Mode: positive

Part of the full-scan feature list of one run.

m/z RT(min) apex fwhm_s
110.013 2.65 6.2e0 4
140.958 2.65 5.1e0 4
126.955 2.65 4.1e0 7
227.097 2.66 1.0e1 4
131.967 2.66 2.0e0 6
139.040 2.67 9.1e0 4
320.164 2.67 7.1e0 3
504.261 2.67 3.0e0 2
114.973 2.68 1.2e1 4
100.510 2.69 9.1e0 8
140.998 2.69 5.1e0 4
115.966 2.70 9.6e0 9
145.932 2.71 1.6e1 6
117.936 2.71 1.0e1 2
404.152 2.72 2.9e1 4
297.081 2.72 3.0e0 3
193.937 2.73 5.1e0 3
406.188 2.74 3.0e0 6
186.958 2.75 3.7e1 10
149.039 2.77 5.1e0 6
254.091 2.78 1.3e1 3
258.897 2.78 5.1e0 4
186.963 2.81 3.2e1 4
111.020 2.81 2.1e1 37
435.208 2.82 3.0e0 3
491.232 2.83 4.1e0 4
208.948 2.86 5.1e0 3
114.974 2.87 1.6e1 4
115.962 2.87 8.6e0 8
110.017 2.88 9.1e0 7
126.956 2.89 5.3e0 5
447.240 2.90 6.1e0 3
568.140 2.90 2.0e0 5
139.988 2.92 8.1e0 5
142.971 2.92 6.1e0 4
135.103 2.93 2.0e1 4
342.221 2.94 2.4e1 3
130.006 2.95 7.6e0 8
141.018 2.96 7.5e0 3
156.964 2.96 7.1e0 2
